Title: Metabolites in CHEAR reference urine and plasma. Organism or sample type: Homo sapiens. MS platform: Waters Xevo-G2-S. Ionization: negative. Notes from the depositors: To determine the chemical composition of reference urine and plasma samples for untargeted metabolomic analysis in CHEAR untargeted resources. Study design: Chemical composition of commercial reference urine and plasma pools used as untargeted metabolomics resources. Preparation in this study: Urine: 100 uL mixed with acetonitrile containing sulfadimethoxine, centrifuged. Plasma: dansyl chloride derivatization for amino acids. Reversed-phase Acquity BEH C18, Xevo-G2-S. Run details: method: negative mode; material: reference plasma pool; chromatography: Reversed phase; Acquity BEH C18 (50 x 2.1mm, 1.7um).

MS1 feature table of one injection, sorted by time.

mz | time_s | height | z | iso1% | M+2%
840.909 | 346 | 3.4e3 | - | - | -
257.020 | 346 | 3.2e3 | - | - | -
266.991 | 346 | 2.9e3 | - | - | -
310.997 | 346 | 2.4e3 | - | - | -
367.009 | 346 | 2.4e3 | - | - | -
631.007 | 346 | 2.4e3 | - | - | -
136.863 | 346 | 2.1e3 | - | - | -
712.996 | 346 | 2.1e3 | - | - | -
236.999 | 346 | 2.1e3 | - | - | -
200.973 | 347 | 3.7e3 | - | - | -
419.002 | 347 | 3.5e3 | - | - | -
274.991 | 347 | 3.3e3 | - | - | -
388.987 | 347 | 3.2e3 | - | - | -
258.996 | 347 | 3.1e3 | - | - | -
196.882 | 347 | 3.1e3 | - | - | -
464.942 | 347 | 3.0e3 | - | - | -
374.994 | 347 | 2.7e3 | - | - | -
511.001 | 347 | 2.5e3 | - | - | -
307.005 | 347 | 2.5e3 | - | - | -
561.012 | 347 | 2.2e3 | - | - | -
384.997 | 347 | 2.2e3 | - | - | -
370.980 | 347 | 2.2e3 | - | - | -
452.999 | 347 | 2.2e3 | - | - | -
396.999 | 347 | 2.1e3 | - | - | -
505.008 | 347 | 2.0e3 | - | - | -
691.007 | 348 | 6.6e3 | - | - | -
341.962 | 348 | 6.5e3 | - | - | -
196.888 | 348 | 4.8e3 | - | - | -
687.996 | 348 | 3.9e3 | - | - | -
417.002 | 348 | 3.6e3 | - | - | -
1132.983 | 348 | 3.1e3 | - | - | -
278.986 | 348 | 3.0e3 | - | - | -
202.992 | 348 | 2.8e3 | - | - | -
248.855 | 348 | 2.5e3 | - | - | -
661.050 | 348 | 2.4e3 | - | - | -
305.009 | 348 | 2.3e3 | - | - | -
418.986 | 348 | 2.3e3 | - | - | -
395.007 | 348 | 2.3e3 | - | - | -
130.997 | 348 | 2.2e3 | - | - | -
235.001 | 348 | 2.2e3 | - | - | -
906.909 | 349 | 5.6e3 | - | - | -
341.001 | 349 | 5.5e3 | - | - | -
547.962 | 349 | 3.3e3 | - | - | -
264.994 | 349 | 3.2e3 | - | - | -
369.004 | 349 | 2.7e3 | - | - | -
224.997 | 349 | 2.6e3 | - | - | -
296.988 | 349 | 2.2e3 | - | - | -
319.004 | 349 | 2.2e3 | - | - | -
529.941 | 349 | 2.2e3 | - | - | -
487.010 | 349 | 2.2e3 | - | - | -
272.989 | 349 | 2.1e3 | - | - | -
256.984 | 349 | 2.0e3 | - | - | -
356.980 | 349 | 2.0e3 | - | - | -
196.987 | 349 | 1.9e3 | - | - | -
354.997 | 350 | 6.4e3 | - | - | -
808.931 | 350 | 5.1e3 | - | - | -
391.001 | 350 | 3.8e3 | - | - | -
357.002 | 350 | 3.2e3 | - | - | -
324.993 | 350 | 3.1e3 | - | - | -
537.003 | 350 | 2.8e3 | - | - | -
659.890 | 351 | 8.1e3 | - | - | -
396.961 | 351 | 5.7e3 | - | - | -
583.894 | 351 | 3.1e3 | - | - | -
472.998 | 351 | 2.2e3 | - | - | -
475.002 | 351 | 2.2e3 | - | - | -
384.987 | 351 | 2.2e3 | - | - | -
283.002 | 351 | 2.0e3 | - | - | -
160.842 | 353 | 9.7e3 | - | - | -
316.044 | 353 | 5.3e3 | - | - | -
216.903 | 353 | 3.8e3 | - | - | -
315.010 | 353 | 3.4e3 | - | - | -
314.981 | 353 | 2.6e3 | - | - | -
434.995 | 353 | 2.2e3 | - | - | -
422.969 | 353 | 2.1e3 | - | - | -
244.905 | 354 | 1.3e4 | - | - | -
162.839 | 354 | 9.6e3 | - | - | -
697.858 | 354 | 3.8e3 | - | - | -
756.952 | 354 | 3.8e3 | - | - | -
314.869 | 354 | 3.6e3 | - | - | -
382.860 | 354 | 2.9e3 | - | - | -
296.993 | 354 | 2.7e3 | - | - | -
645.922 | 354 | 2.0e3 | - | - | -
580.923 | 355 | 2.8e3 | - | - | -
757.988 | 355 | 2.3e3 | - | - | -
416.984 | 355 | 2.2e3 | - | - | -
106.042 | 355 | 2.0e3 | - | - | -
657.933 | 355 | 2.0e3 | - | - | -
449.950 | 355 | 1.9e3 | - | - | -
174.827 | 356 | 3.0e3 | - | - | -
457.926 | 356 | 2.7e3 | - | - | -
206.971 | 356 | 2.5e3 | - | - | -
691.924 | 356 | 2.4e3 | - | - | -
172.830 | 357 | 6.6e3 | - | - | -
170.833 | 357 | 6.5e3 | - | - | -
120.945 | 357 | 5.1e3 | - | - | -
168.835 | 357 | 4.6e3 | - | - | -
276.956 | 357 | 3.8e3 | - | - | -
332.886 | 357 | 3.5e3 | - | - | -
691.909 | 357 | 3.3e3 | - | - | -
509.872 | 357 | 2.9e3 | - | - | -
